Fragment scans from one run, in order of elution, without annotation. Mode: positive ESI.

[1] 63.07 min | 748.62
mass/charge | norm. int.
184.082 | 100
730.788 | 11
607.609 | 9
731.709 | 6
364.293 | 3
385.352 | 2
685.613 | 2
184.977 | 2
563.655 | 2
713.686 | 2
729.793 | 2
712.767 | 2
510.411 | 1
688.831 | 1
690.868 | 1
606.749 | 1

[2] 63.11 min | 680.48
mass/charge | norm. int.
663.667 | 100
662.755 | 82
624.413 | 75
645.655 | 39
662.096 | 21
620.662 | 16
619.758 | 14
644.672 | 12
622.786 | 11
568.585 | 6
617.791 | 6
538.570 | 5
627.700 | 5
606.468 | 5
625.493 | 5
540.498 | 4
494.584 | 4
549.570 | 4
621.649 | 4
259.209 | 4
618.994 | 4
509.271 | 4
582.555 | 4
325.230 | 4
635.782 | 4
593.654 | 3
241.202 | 3
580.022 | 3

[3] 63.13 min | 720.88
mass/charge | norm. int.
184.086 | 100
685.733 | 76
703.745 | 68
702.716 | 38
660.701 | 19
579.574 | 13
667.779 | 10
646.724 | 7
661.797 | 6
684.786 | 4
185.135 | 4
662.767 | 4
659.901 | 3
664.555 | 3
365.428 | 3
591.680 | 3
675.872 | 3
665.554 | 3
604.687 | 3
663.730 | 2
353.407 | 2
704.574 | 2
686.708 | 2
588.711 | 2
643.566 | 2
436.355 | 2
545.431 | 2
674.883 | 2

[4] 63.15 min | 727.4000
mass/charge | norm. int.
710.456 | 100
353.424 | 72
709.468 | 19
334.414 | 17
340.110 | 16
350.693 | 14
342.090 | 13
341.047 | 7
454.521 | 7
249.250 | 6
708.515 | 6
506.737 | 2
604.766 | 2
625.749 | 2
691.802 | 2
169.142 | 2
707.598 | 2
642.950 | 1
426.319 | 1
137.053 | 1

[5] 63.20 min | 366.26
mass/charge | norm. int.
348.280 | 100
349.324 | 45
268.142 | 19
282.224 | 18
123.133 | 13
338.400 | 13
293.326 | 12
254.288 | 11
311.202 | 10
322.357 | 10
330.397 | 9
310.293 | 9
320.332 | 9
111.153 | 8
292.271 | 8
81.107 | 7
179.209 | 7
242.299 | 7
212.262 | 6
266.197 | 6
323.392 | 6
110.106 | 6
125.141 | 6
165.181 | 6
321.344 | 6
249.253 | 5
149.146 | 5
215.211 | 5

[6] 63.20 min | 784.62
mass/charge | norm. int.
184.073 | 100
643.601 | 26
360.326 | 14
392.323 | 11
393.327 | 8
95.085 | 8
109.101 | 6
391.320 | 6
363.171 | 5
124.999 | 4
364.174 | 4
121.101 | 4
97.101 | 3
135.117 | 3
123.117 | 3
93.069 | 3
107.085 | 3
111.117 | 3
149.133 | 2
137.132 | 2
295.317 | 2
185.077 | 2
146.981 | 2
309.278 | 2
725.669 | 2
294.314 | 2
375.326 | 2
207.998 | 2

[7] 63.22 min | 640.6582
mass/charge | norm. int.
640.658 | 100
296.330 | 84
482.492 | 66
496.508 | 59
510.523 | 58
524.538 | 56
468.476 | 51
538.554 | 51
622.648 | 47
552.570 | 31
299.317 | 16
454.461 | 15
464.518 | 14
436.487 | 13
450.502 | 12
422.471 | 11
566.586 | 10
366.372 | 9
478.535 | 9
384.383 | 9
408.456 | 9
270.278 | 9
242.247 | 8
228.231 | 8
256.263 | 7
606.654 | 7
214.216 | 6
284.294 | 6

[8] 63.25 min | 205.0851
mass/charge | norm. int.
205.086 | 100
121.101 | 87
135.117 | 81
149.131 | 76
107.086 | 48
159.160 | 47
184.165 | 42
202.967 | 42
118.982 | 35

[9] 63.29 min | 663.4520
mass/charge | norm. int.
496.268 | 100
495.265 | 41
440.205 | 39
552.331 | 32
439.202 | 25
551.327 | 7
608.394 | 7
384.144 | 7
383.140 | 6
352.393 | 3
280.263 | 2
646.650 | 1
124.972 | 1
99.091 | 1
607.394 | 1
140.967 | 1
95.085 | 1

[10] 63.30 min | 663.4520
mass/charge | norm. int.
608.395 | 100
607.410 | 15
552.360 | 15
647.577 | 11
629.563 | 8
646.670 | 6
551.333 | 4
609.039 | 3
341.312 | 1
617.716 | 1

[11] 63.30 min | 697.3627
mass/charge | norm. int.
311.294 | 100
641.505 | 23
312.297 | 23
340.004 | 7
95.085 | 5
109.101 | 4
123.116 | 3
309.279 | 3
97.101 | 3
310.282 | 2
111.116 | 2
137.132 | 2
678.709 | 1
473.281 | 1
585.392 | 1
417.218 | 1
151.148 | 1
121.101 | 1

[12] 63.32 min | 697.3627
mass/charge | norm. int.
311.304 | 100
641.545 | 61
679.804 | 49
323.295 | 45
680.487 | 26
678.785 | 24
312.269 | 18
339.852 | 12
305.295 | 7
309.310 | 5
310.310 | 4
661.791 | 3
639.605 | 3
640.543 | 3
566.591 | 3
585.505 | 2
637.468 | 2
623.624 | 2
622.782 | 2
386.452 | 2
638.854 | 2
642.560 | 2
568.719 | 1
624.648 | 1
529.361 | 1
636.041 | 1
387.356 | 1
650.667 | 1

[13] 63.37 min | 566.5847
mass/charge | norm. int.
267.288 | 100
548.614 | 16
300.335 | 16
312.363 | 5
295.279 | 4
549.552 | 3
267.937 | 3
282.264 | 2
239.248 | 2
323.348 | 2
310.351 | 1

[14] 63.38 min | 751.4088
mass/charge | norm. int.
734.309 | 100
339.976 | 16
377.363 | 10
695.522 | 8
371.100 | 8
594.224 | 6
552.124 | 6
373.088 | 6
566.068 | 6
650.170 | 6
608.257 | 5
580.190 | 5
371.968 | 5
664.224 | 5
636.333 | 5
622.276 | 4
732.741 | 4
538.135 | 4
524.158 | 4
678.233 | 3
510.135 | 3
183.935 | 2
694.628 | 2
692.731 | 2
390.262 | 2
359.428 | 2
482.020 | 2
627.566 | 2

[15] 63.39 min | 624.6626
mass/charge | norm. int.
606.694 | 100
607.678 | 38
368.412 | 8
605.690 | 8
588.689 | 8
296.370 | 7
369.247 | 3
589.672 | 3
568.440 | 3

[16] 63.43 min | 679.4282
mass/charge | norm. int.
511.243 | 100
623.405 | 36
280.262 | 30
619.644 | 30
605.371 | 27
567.351 | 24
281.268 | 23
294.278 | 21
263.239 | 21
309.275 | 18
97.100 | 18
541.474 | 16
109.100 | 15
399.872 | 13
338.107 | 12
307.949 | 11
384.889 | 11

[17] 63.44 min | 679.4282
mass/charge | norm. int.
623.365 | 100
567.318 | 31
661.685 | 11
660.801 | 5
621.993 | 3
511.364 | 3
662.586 | 2
619.633 | 2
643.701 | 1
644.637 | 1

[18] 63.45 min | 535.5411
mass/charge | norm. int.
517.512 | 100
499.546 | 15
493.541 | 8
518.734 | 7
475.546 | 6
479.450 | 4
503.686 | 4
283.335 | 3
191.207 | 3
437.535 | 3
485.666 | 3
265.257 | 3
339.383 | 3
123.097 | 3
149.182 | 2
151.071 | 2
163.108 | 2
269.329 | 2
381.411 | 2
353.384 | 2
181.231 | 2
137.073 | 2
255.281 | 2
171.187 | 2
307.350 | 2
213.226 | 2
193.226 | 2
219.246 | 2

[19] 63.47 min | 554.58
mass/charge | norm. int.
537.569 | 100
201.135 | 47
536.626 | 35
519.514 | 33
173.114 | 15
499.354 | 14
535.695 | 13
479.527 | 9
219.089 | 4
508.687 | 4
145.091 | 4
498.390 | 3
165.182 | 3
155.158 | 2
309.292 | 2
297.301 | 2
141.157 | 2
125.096 | 2
217.136 | 2
298.278 | 2
282.320 | 2
457.456 | 2
471.226 | 2
203.195 | 2
270.232 | 2
123.153 | 2
193.185 | 1
411.502 | 1

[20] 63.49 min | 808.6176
mass/charge | norm. int.
420.313 | 100
389.293 | 33
392.286 | 31
790.653 | 23
446.335 | 23
417.326 | 12
667.566 | 10
363.282 | 4
418.417 | 4
184.120 | 2
390.344 | 2
749.653 | 2
764.643 | 2
322.359 | 2
391.340 | 2
512.326 | 2
789.713 | 1
294.298 | 1
748.678 | 1
747.660 | 1

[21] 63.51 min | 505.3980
mass/charge | norm. int.
487.504 | 100
488.518 | 40
151.161 | 10
486.431 | 9
109.127 | 8
137.044 | 8
165.091 | 8
123.138 | 7
421.458 | 7
449.503 | 7
393.296 | 6
469.521 | 6
379.439 | 6
193.245 | 5
125.168 | 5
223.283 | 4
337.420 | 4
221.259 | 4
351.419 | 4
277.331 | 3
381.461 | 3
235.245 | 3
407.412 | 3
169.193 | 3
282.291 | 3
149.144 | 3
155.164 | 3
361.336 | 2

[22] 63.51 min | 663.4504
mass/charge | norm. int.
495.264 | 100
551.327 | 75
607.390 | 27
439.202 | 14
663.453 | 5

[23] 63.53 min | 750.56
mass/charge | norm. int.
732.708 | 100
184.073 | 79
733.652 | 71
390.240 | 63
364.314 | 61
371.089 | 47
694.544 | 46
731.779 | 41
687.723 | 38
715.800 | 36
663.320 | 31
690.633 | 30
565.447 | 26
361.330 | 25
714.977 | 23
387.231 | 22
451.399 | 21
692.824 | 19
626.730 | 19
689.699 | 18
693.572 | 18
372.152 | 14
603.702 | 14
669.820 | 13
704.761 | 12
185.059 | 12
631.752 | 12
634.493 | 11

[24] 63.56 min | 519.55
mass/charge | norm. int.
501.530 | 100
461.443 | 17
435.452 | 13
393.381 | 10
477.409 | 9
123.106 | 9
165.136 | 8
151.131 | 8
351.342 | 7
309.332 | 7
483.543 | 7
379.359 | 7
267.159 | 7
463.401 | 6
225.129 | 5
421.438 | 5
502.575 | 5
109.149 | 4
337.326 | 4
125.062 | 4
207.196 | 4
365.443 | 4
459.519 | 4
193.232 | 4
445.493 | 4
141.156 | 4
473.552 | 4
323.338 | 4

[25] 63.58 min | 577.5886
mass/charge | norm. int.
559.660 | 100
541.680 | 12
558.719 | 11
560.616 | 5
517.583 | 4
535.698 | 4
461.518 | 3
521.611 | 3
151.109 | 2
265.267 | 2
501.675 | 2
379.359 | 2
475.520 | 2
407.458 | 2
309.377 | 2
165.190 | 2
123.160 | 2
193.158 | 2
137.123 | 2
365.446 | 1
547.691 | 1
239.189 | 1
489.702 | 1
533.770 | 1
433.510 | 1
536.729 | 1
550.720 | 1
531.606 | 1

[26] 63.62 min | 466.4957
mass/charge | norm. int.
298.324 | 100
448.434 | 51
155.190 | 11
299.340 | 8
449.421 | 7
447.430 | 6
239.230 | 6
430.457 | 5
113.150 | 5
99.113 | 4
211.271 | 4
225.228 | 4
127.112 | 4
141.180 | 4
169.216 | 4
281.306 | 4
109.122 | 3
327.251 | 3
295.333 | 3
380.432 | 3
197.251 | 3

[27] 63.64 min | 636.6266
mass/charge | norm. int.
281.244 | 100
337.343 | 47
618.698 | 26
619.613 | 6
536.569 | 5
309.306 | 4
580.424 | 2
590.654 | 2
356.388 | 2
352.374 | 2
617.986 | 1
479.429 | 1
263.332 | 1
601.628 | 1
578.650 | 1

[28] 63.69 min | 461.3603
mass/charge | norm. int.
289.127 | 100
303.183 | 81
141.082 | 80
155.126 | 64
443.394 | 47
99.081 | 45
307.236 | 42
321.173 | 33
167.024 | 10
444.317 | 9
149.050 | 8
113.124 | 8
83.105 | 6
97.123 | 4
137.132 | 3
287.191 | 3
193.220 | 3
391.384 | 2
417.472 | 2
293.166 | 2
363.418 | 2
373.214 | 2
404.487 | 2
233.215 | 2
181.221 | 2
349.395 | 2
223.240 | 2
251.307 | 2

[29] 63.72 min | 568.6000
mass/charge | norm. int.
568.600 | 100
268.271 | 29
267.268 | 26
549.579 | 9
269.275 | 4
313.329 | 3
550.586 | 3
312.326 | 3
296.330 | 3
299.313 | 2
300.326 | 2
298.310 | 2
301.329 | 1
239.237 | 1
240.240 | 1
295.319 | 1
295.303 | 1
281.303 | 1
294.315 | 1

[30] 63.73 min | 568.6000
mass/charge | norm. int.
268.330 | 100
549.691 | 52
550.703 | 27
532.635 | 3
551.672 | 1
466.651 | 1
314.379 | 1

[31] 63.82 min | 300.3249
mass/charge | norm. int.
282.344 | 100
283.289 | 2
240.068 | 1

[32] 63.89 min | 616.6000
mass/charge | norm. int.
598.652 | 100
250.287 | 35
264.303 | 30
586.774 | 14
599.602 | 4
282.266 | 3
268.295 | 3
558.619 | 2
366.374 | 2
352.389 | 2
252.316 | 1
504.546 | 1

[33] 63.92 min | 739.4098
mass/charge | norm. int.
365.392 | 100
722.230 | 63
347.408 | 26
340.024 | 22
370.439 | 16
720.922 | 13
606.642 | 9
683.684 | 7
337.357 | 7
614.730 | 6
605.821 | 5
615.758 | 4
593.718 | 4
681.701 | 3
439.409 | 3
676.876 | 2
440.451 | 2
438.428 | 2
703.795 | 2
619.653 | 2
608.901 | 2
665.678 | 2
437.492 | 2
251.235 | 2
466.401 | 2
249.238 | 1
371.157 | 1
465.381 | 1

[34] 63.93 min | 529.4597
mass/charge | norm. int.
165.054 | 100
221.117 | 63
259.169 | 44
147.044 | 25
203.106 | 23
175.111 | 10
135.080 | 3
277.180 | 2
109.101 | 1
149.095 | 1
151.075 | 1
123.117 | 1
204.138 | 1

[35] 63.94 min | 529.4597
mass/charge | norm. int.
259.194 | 100
473.424 | 52
221.119 | 11
277.183 | 8
203.151 | 5
165.073 | 3
175.166 | 3
511.546 | 2
147.047 | 2

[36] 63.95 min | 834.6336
mass/charge | norm. int.
361.273 | 100
474.369 | 50
376.393 | 35
184.073 | 23
203.179 | 22
119.085 | 16
129.054 | 13
133.101 | 13
95.085 | 12
121.101 | 11
91.054 | 11
105.069 | 11
283.262 | 11
93.069 | 10
269.226 | 9
131.085 | 9
107.085 | 9
147.117 | 7
157.101 | 7
171.116 | 7
135.116 | 7
117.069 | 6
109.101 | 6
161.132 | 5
614.621 | 5
145.101 | 5
394.403 | 5
175.148 | 5

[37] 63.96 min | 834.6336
mass/charge | norm. int.
474.374 | 100
361.278 | 14
816.705 | 13
693.643 | 5
475.074 | 3
805.195 | 2
805.798 | 2
446.356 | 1

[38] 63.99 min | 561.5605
mass/charge | norm. int.
543.596 | 100
561.563 | 28
525.557 | 13
477.493 | 12
435.424 | 11
421.455 | 11
407.377 | 10
379.347 | 10
393.401 | 9
351.332 | 9
505.513 | 8
463.502 | 8
365.373 | 8
449.479 | 8
542.900 | 8
491.496 | 7
337.391 | 7
309.348 | 7
323.323 | 6
503.559 | 5
459.526 | 5
445.438 | 5
295.278 | 5
165.163 | 5
281.183 | 5
267.152 | 5
515.666 | 4
137.092 | 4

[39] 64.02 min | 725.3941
mass/charge | norm. int.
351.386 | 100
708.437 | 52
707.763 | 31
333.330 | 28
706.784 | 24
339.974 | 18
669.598 | 17
350.403 | 4
651.694 | 3
538.580 | 3
498.513 | 2
539.553 | 2
668.728 | 2
509.608 | 2
606.743 | 2
165.184 | 2
237.253 | 2
613.532 | 2
605.844 | 2
689.937 | 1
690.818 | 1
508.517 | 1
623.662 | 1

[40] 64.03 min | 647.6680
mass/charge | norm. int.
629.688 | 100
611.731 | 31
591.521 | 22
193.206 | 22
151.142 | 17
630.761 | 11
289.235 | 10
179.172 | 9
165.125 | 9
341.323 | 8
601.700 | 7
207.214 | 5
153.093 | 5
603.766 | 5
139.120 | 5
587.627 | 5
235.289 | 4
363.324 | 4
221.248 | 3
487.591 | 3
589.730 | 3
503.552 | 3
249.266 | 3
561.684 | 3
515.732 | 3
585.761 | 3
485.571 | 3
519.683 | 2

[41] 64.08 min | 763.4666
mass/charge | norm. int.
407.401 | 100
389.416 | 42
746.352 | 31
322.007 | 22
184.182 | 4
744.831 | 3
622.685 | 2
578.602 | 2
293.266 | 2
390.096 | 2
408.336 | 2
291.326 | 1
305.347 | 1
747.273 | 1

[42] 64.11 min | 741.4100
mass/charge | norm. int.
365.360 | 100
723.773 | 93
724.434 | 93
367.371 | 81
468.383 | 67
467.379 | 60
366.405 | 55
722.810 | 37
347.338 | 33
342.074 | 20
552.531 | 20
683.792 | 18
348.429 | 18
685.583 | 17
339.969 | 15
475.364 | 13
705.726 | 13
341.018 | 11
439.374 | 10
682.682 | 10
551.515 | 10
454.333 | 8
370.347 | 7
678.786 | 7
440.379 | 7
615.637 | 7
684.587 | 7
566.575 | 6

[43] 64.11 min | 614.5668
mass/charge | norm. int.
551.594 | 100
399.402 | 32
427.433 | 30
371.371 | 22
398.398 | 17
370.366 | 16
413.418 | 16
296.330 | 15
264.268 | 15
558.413 | 14
353.396 | 14
385.385 | 13
426.430 | 13
297.334 | 12
441.447 | 11
511.523 | 10
384.382 | 10
352.392 | 9
392.389 | 8
539.558 | 8
455.465 | 8
343.339 | 7
381.430 | 7
525.547 | 7
497.507 | 6
412.414 | 6
339.380 | 6
469.486 | 5

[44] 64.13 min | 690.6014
mass/charge | norm. int.
673.677 | 100
655.673 | 18
341.360 | 18
672.955 | 15
389.344 | 12
315.267 | 4
634.605 | 2
297.270 | 2
654.843 | 1
671.899 | 1

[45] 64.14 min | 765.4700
mass/charge | norm. int.
748.339 | 100
409.484 | 85
407.452 | 81
391.447 | 33
322.018 | 24
324.029 | 22
709.744 | 20
746.893 | 15
580.430 | 15
323.094 | 13
619.739 | 7
406.778 | 7
706.829 | 6
632.763 | 5
641.517 | 5
667.611 | 4
707.771 | 4
730.933 | 3
705.879 | 3
704.689 | 3
305.379 | 3
507.075 | 3
184.164 | 2
688.737 | 2
749.079 | 2
692.646 | 2
251.238 | 2
466.504 | 2

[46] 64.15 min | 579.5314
mass/charge | norm. int.
239.251 | 100
267.245 | 77
561.623 | 44
137.128 | 22
562.622 | 20
560.622 | 18
123.112 | 17
249.304 | 15
151.134 | 13
221.227 | 12
165.184 | 10
125.124 | 6
179.166 | 5
323.341 | 5
543.688 | 4
193.178 | 4
139.172 | 3
550.648 | 3
268.318 | 3
295.298 | 3
325.355 | 3
240.292 | 2
153.139 | 2

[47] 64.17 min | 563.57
mass/charge | norm. int.
545.574 | 100
527.534 | 34
544.593 | 11
191.136 | 8
505.556 | 7
507.545 | 5
149.186 | 5
546.487 | 4
151.195 | 4
123.149 | 4
487.658 | 3
137.085 | 3
450.443 | 3
165.131 | 3
193.202 | 3
479.572 | 3
495.471 | 3
177.226 | 3
437.474 | 2
233.228 | 2
503.388 | 2
153.145 | 2
125.109 | 2
135.096 | 2
167.162 | 2
465.468 | 2
478.461 | 2
163.202 | 2

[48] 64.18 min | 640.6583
mass/charge | norm. int.
640.658 | 100
482.492 | 39
352.393 | 30
412.414 | 29
622.648 | 28
594.617 | 24
426.430 | 20
296.331 | 19
496.508 | 18
580.601 | 18
436.486 | 12
566.586 | 12
510.523 | 11
552.570 | 8
524.538 | 7
538.554 | 7
380.424 | 7
606.653 | 6
450.502 | 6
299.318 | 6
284.294 | 6
440.445 | 5
355.380 | 5
464.519 | 4
340.357 | 4
454.461 | 4
270.278 | 4
328.320 | 4

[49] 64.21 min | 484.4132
mass/charge | norm. int.
484.413 | 100
232.169 | 14
465.523 | 1

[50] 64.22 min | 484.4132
mass/charge | norm. int.
232.184 | 100
465.536 | 17
466.450 | 14
233.173 | 13
467.407 | 9

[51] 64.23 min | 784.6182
mass/charge | norm. int.
393.335 | 100
184.073 | 64
294.315 | 42
95.085 | 36
395.351 | 29
109.101 | 24
392.292 | 23
311.257 | 21
121.101 | 18
97.101 | 16
135.116 | 15
123.117 | 13
339.288 | 10
313.273 | 10
376.393 | 9
149.132 | 9
107.085 | 9
93.069 | 8
292.299 | 7
111.117 | 7
133.101 | 6
365.305 | 6
319.299 | 6
421.367 | 6
119.085 | 5
147.117 | 5
137.132 | 5
390.276 | 5

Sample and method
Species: Homo sapiens
MS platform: LTQ Orbitrap Velos
Sample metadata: treatment: icMERS-CoV infection; time: 48 h; material: primary human microvascular endothelial cells; method: lipidomics, positive mode, HSS T3 column, LTQ Orbitrap Velos; extract: MPLEx chloroform phase (lipids)
Data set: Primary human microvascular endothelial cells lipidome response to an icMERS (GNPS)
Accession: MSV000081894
